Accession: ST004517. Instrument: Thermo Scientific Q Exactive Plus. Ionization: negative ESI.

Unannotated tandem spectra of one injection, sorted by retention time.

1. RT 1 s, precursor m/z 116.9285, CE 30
52.1606 ... 49
69.0324 ... 57
69.0357 ... 100
70.1908 ... 45
76.4486 ... 49
97.4376 ... 66
97.4426 ... 58
98.9719 ... 41

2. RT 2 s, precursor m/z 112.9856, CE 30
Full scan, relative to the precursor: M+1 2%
54.8926 ... 28
68.9441 ... 100
68.9475 ... 36
70.8224 ... 28
72.5489 ... 32
97.4414 ... 43

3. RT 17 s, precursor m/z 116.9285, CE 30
68.4118 ... 100
72.3151 ... 93
81.0155 ... 93
94.0707 ... 83

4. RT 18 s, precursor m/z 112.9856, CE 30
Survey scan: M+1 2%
64.1882 ... 31
68.9462 ... 100
73.1860 ... 40
87.1521 ... 30
97.4395 ... 62

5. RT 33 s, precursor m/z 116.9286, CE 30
50.3325 ... 77
55.8185 ... 85
55.8379 ... 85
73.8503 ... 99
77.7585 ... 99
104.1114 ... 100

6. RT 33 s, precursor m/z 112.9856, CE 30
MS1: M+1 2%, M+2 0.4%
69.2876 ... 100
72.4905 ... 39
97.4406 ... 95

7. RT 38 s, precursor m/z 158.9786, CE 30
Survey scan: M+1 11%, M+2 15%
102.9886 ... 44
130.9834 ... 100
131.9844 ... 6

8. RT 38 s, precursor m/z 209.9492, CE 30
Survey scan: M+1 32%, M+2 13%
61.9883 ... 100
78.0086 ... 31
101.8852 ... 30
161.8005 ... 34
164.9447 ... 73
209.9480 ... 63

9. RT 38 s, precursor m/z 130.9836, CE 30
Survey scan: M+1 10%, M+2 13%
66.6549 ... 43
86.7717 ... 44
97.4406 ... 43
102.9887 ... 100
111.8460 ... 45
129.0556 ... 53

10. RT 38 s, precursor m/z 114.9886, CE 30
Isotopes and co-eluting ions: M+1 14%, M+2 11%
60.7683 ... 76
60.8595 ... 69
64.8616 ... 74
80.4520 ... 72
82.0924 ... 100

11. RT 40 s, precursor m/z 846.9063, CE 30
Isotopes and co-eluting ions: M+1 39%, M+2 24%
102.9888 ... 5
130.9835 ... 42
131.9846 ... 6
132.9813 ... 9
158.9785 ... 100
159.9798 ... 19
160.9758 ... 22
174.9563 ... 14
272.9590 ... 59
273.9605 ... 27
274.9567 ... 36
275.9604 ... 7
288.9366 ... 9
304.9142 ... 5
386.9388 ... 8
388.9396 ... 10
389.9420 ... 5
418.8948 ... 5
501.9194 ... 5
502.9178 ... 10
503.9218 ... 5
617.8980 ... 5

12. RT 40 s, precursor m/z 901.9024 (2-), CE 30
130.9836 ... 25
132.9803 ... 4
158.9784 ... 81
159.9798 ... 12
160.9753 ... 9
174.9554 ... 8
272.9588 ... 100
273.9600 ... 28
274.9569 ... 27
275.9595 ... 4
288.9365 ... 10
386.9381 ... 15
387.9396 ... 9
388.9372 ... 8
402.9167 ... 5
500.9203 ... 17
501.9195 ... 12
502.9193 ... 12

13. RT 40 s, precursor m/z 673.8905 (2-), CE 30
130.9836 ... 32
131.9844 ... 4
158.9785 ... 100
159.9799 ... 15
160.9756 ... 12
174.9561 ... 14
272.9589 ... 86
273.9600 ... 30
274.9569 ... 28
288.9361 ... 12
386.9385 ... 16
387.9412 ... 9
388.9382 ... 8
500.9211 ... 9
501.9221 ... 8
502.9196 ... 9

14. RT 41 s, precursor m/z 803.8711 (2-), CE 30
130.9835 ... 35
158.9785 ... 100
159.9795 ... 16
160.9759 ... 13
174.9559 ... 42
272.9590 ... 83
273.9604 ... 30
274.9572 ... 27
288.9363 ... 59
289.9378 ... 10
290.9345 ... 8
304.9147 ... 8
386.9392 ... 10
387.9398 ... 9
388.9360 ... 7
402.9162 ... 25
403.9192 ... 10
404.9148 ... 10
418.8948 ... 7
500.9190 ... 7
516.8964 ... 10
518.8937 ... 8

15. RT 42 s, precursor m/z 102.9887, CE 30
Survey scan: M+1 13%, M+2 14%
68.0661 ... 14
97.4393 ... 100

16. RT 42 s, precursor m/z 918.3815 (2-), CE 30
127.2118 ... 7
130.9824 ... 23
150.9522 ... 7
154.1190 ... 7
158.9786 ... 100
159.9792 ... 20
160.9754 ... 16
174.9554 ... 29
175.8144 ... 8
200.1537 ... 8
222.6452 ... 10
259.0786 ... 9
262.9472 ... 8
272.9584 ... 62
273.9587 ... 23
274.9572 ... 35
275.0569 ... 10
288.9369 ... 30
373.0580 ... 14
388.9488 ... 9
1258.5277 ... 10

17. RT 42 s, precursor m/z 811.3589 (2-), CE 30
147.4111 ... 35
158.9778 ... 100
209.2072 ... 38
287.9009 ... 44
382.3239 ... 33
639.7355 ... 34

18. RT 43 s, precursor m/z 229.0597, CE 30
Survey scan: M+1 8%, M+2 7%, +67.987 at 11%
132.9809 ... 5
145.0981 ... 100
160.9754 ... 5

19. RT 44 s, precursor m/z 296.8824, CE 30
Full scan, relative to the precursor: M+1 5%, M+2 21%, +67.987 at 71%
128.9594 ... 100

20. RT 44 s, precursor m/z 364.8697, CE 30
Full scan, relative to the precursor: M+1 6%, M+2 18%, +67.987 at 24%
112.9855 ... 100
128.9594 ... 16
196.9469 ... 11

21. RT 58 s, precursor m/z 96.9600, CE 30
78.9590 ... 9
79.9573 ... 4
96.9599 ... 100

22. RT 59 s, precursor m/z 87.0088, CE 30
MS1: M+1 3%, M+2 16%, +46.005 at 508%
53.0324 ... 4
56.9852 ... 4
79.0377 ... 4
87.0087 ... 100

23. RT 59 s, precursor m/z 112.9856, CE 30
54.4643 ... 88
60.8669 ... 90
66.6699 ... 92
75.8157 ... 89
78.8064 ... 96
85.0025 ... 100
108.4263 ... 92

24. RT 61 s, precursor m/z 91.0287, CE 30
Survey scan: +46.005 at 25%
67.4414 ... 5
69.2010 ... 14
80.7848 ... 6
83.3745 ... 6
91.0285 ... 100

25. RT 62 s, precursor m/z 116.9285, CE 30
52.3087 ... 94
60.4888 ... 100
61.5792 ... 98
77.3793 ... 93

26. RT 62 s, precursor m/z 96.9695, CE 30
78.9590 ... 100
79.9573 ... 32

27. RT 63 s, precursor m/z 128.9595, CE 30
70.6116 ... 100
72.1537 ... 74
116.2419 ... 80

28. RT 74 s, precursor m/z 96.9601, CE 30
78.9590 ... 30
79.9573 ... 4
96.9599 ... 100

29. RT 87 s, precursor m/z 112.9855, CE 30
50.4873 ... 41
67.9533 ... 38
68.7236 ... 100
97.4408 ... 100
108.3291 ... 44

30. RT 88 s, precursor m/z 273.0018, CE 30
73.0294 ... 15
117.0192 ... 100
172.9767 ... 4
184.0613 ... 10
227.0674 ... 42

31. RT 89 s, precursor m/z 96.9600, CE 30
78.9590 ... 37
79.9574 ... 4
96.9600 ... 100

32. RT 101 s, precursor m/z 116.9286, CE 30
54.3683 ... 95
83.0688 ... 79
84.3782 ... 86
90.2021 ... 100

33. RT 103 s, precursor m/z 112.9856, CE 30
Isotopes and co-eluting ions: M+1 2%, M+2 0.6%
62.1070 ... 70
64.8992 ... 70
70.6991 ... 100
97.4384 ... 94
109.0951 ... 100

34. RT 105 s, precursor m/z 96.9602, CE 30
78.9591 ... 79
79.9575 ... 5
96.9601 ... 100

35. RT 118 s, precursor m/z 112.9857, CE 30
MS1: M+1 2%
60.1379 ... 87
67.7656 ... 86
73.9156 ... 100
91.9256 ... 87

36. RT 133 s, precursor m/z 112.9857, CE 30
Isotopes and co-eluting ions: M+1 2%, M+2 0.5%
90.4270 ... 100
97.4403 ... 91

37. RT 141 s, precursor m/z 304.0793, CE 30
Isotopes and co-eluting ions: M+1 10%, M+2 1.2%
61.9884 ... 100

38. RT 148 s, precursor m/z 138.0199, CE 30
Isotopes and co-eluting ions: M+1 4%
53.2629 ... 26
64.8503 ... 27
82.6746 ... 30
90.5935 ... 29
94.0299 ... 100
97.4414 ... 36
124.2810 ... 37

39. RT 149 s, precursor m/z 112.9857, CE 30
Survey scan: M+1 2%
53.1088 ... 87
65.5379 ... 98
66.1135 ... 100
95.0784 ... 86
107.9139 ... 94

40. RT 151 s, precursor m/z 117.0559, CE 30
81.3375 ... 88
103.9779 ... 95
104.1701 ... 100

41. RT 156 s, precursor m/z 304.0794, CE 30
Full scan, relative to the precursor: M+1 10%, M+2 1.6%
61.9884 ... 100

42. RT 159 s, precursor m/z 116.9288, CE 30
53.6357 ... 100

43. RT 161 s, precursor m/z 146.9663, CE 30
61.9885 ... 100
87.9255 ... 6
102.9489 ... 19

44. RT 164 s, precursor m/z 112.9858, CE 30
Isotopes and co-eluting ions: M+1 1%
79.3042 ... 100
97.4414 ... 100

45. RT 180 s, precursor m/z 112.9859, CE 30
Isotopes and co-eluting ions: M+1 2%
53.8043 ... 92
59.8675 ... 92
64.6196 ... 100
67.5585 ... 92
81.0426 ... 93

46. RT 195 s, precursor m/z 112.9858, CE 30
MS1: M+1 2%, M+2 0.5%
50.3600 ... 77
52.9484 ... 100
74.3953 ... 86

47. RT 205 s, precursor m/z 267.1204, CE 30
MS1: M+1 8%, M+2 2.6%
61.9885 ... 100
219.1302 ... 4

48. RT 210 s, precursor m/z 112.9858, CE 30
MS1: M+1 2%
64.7226 ... 93
70.5856 ... 91
77.5252 ... 92
109.9654 ... 100

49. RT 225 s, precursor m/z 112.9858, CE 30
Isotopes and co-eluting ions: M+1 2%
61.5815 ... 88
67.5064 ... 100

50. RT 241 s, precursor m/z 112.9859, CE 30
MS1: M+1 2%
51.2936 ... 88
64.1486 ... 100
64.4674 ... 89
88.1282 ... 77

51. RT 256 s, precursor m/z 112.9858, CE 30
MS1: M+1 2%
57.5721 ... 94
69.7733 ... 95
70.0952 ... 83
84.6843 ... 79
85.5846 ... 100

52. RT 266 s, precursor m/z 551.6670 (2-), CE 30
78.1940 ... 8
78.9589 ... 27
81.8203 ... 8
89.0246 ... 18
97.4395 ... 29
109.5592 ... 9
165.4138 ... 8
170.0229 ... 37
214.4373 ... 8
218.7080 ... 9
461.6368 ... 18
470.6398 ... 17
491.6415 ... 11
514.0197 ... 9
521.6592 ... 26
551.6677 ... 100
772.6302 ... 11
905.7325 ... 13

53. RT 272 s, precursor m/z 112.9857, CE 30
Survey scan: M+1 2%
52.4229 ... 100
65.2293 ... 76
76.2393 ... 85
98.3185 ... 85
101.4929 ... 86
107.9600 ... 87

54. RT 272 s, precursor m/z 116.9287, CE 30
60.9395 ... 100
66.0196 ... 85
68.0266 ... 91

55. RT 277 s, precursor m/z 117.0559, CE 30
60.4759 ... 78
70.7221 ... 89
78.0232 ... 85
97.4071 ... 100
101.6329 ... 85
101.6495 ... 100

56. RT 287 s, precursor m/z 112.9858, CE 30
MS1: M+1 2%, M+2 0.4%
65.9544 ... 83
78.0270 ... 79
97.4395 ... 100

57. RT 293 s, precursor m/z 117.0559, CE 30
51.4072 ... 98
64.5930 ... 80
68.3432 ... 87
97.4426 ... 98
107.7464 ... 83
115.2537 ... 100

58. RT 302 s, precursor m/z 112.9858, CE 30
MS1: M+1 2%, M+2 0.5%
50.0284 ... 87
57.9878 ... 92
58.0085 ... 93
58.9103 ... 78
62.8973 ... 83
64.0229 ... 91
74.0713 ... 97
87.0360 ... 76
87.1103 ... 100
88.9873 ... 77
98.8530 ... 94
99.9403 ... 91
101.0841 ... 88
102.1040 ... 89
105.1082 ... 88
105.8531 ... 92
107.0413 ... 83

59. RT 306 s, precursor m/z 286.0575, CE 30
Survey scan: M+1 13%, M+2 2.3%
61.9884 ... 100
70.1908 ... 5

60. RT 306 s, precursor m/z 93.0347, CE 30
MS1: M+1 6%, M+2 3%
88.5360 ... 3
93.0345 ... 100

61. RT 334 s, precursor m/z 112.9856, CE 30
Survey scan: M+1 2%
51.0683 ... 45
54.3442 ... 39
59.3128 ... 52
68.4866 ... 100
68.4906 ... 75
73.8980 ... 42
75.6314 ... 43
87.9870 ... 41
97.4379 ... 90

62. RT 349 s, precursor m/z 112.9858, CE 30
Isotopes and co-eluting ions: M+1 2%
51.7101 ... 34
52.0231 ... 36
68.3201 ... 62
68.3239 ... 95
79.9819 ... 32
93.3072 ... 37
97.4396 ... 100
107.5565 ... 38

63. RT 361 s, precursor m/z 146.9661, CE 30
58.9590 ... 6
61.9884 ... 100
87.9252 ... 6
102.9488 ... 15
123.9464 ... 6
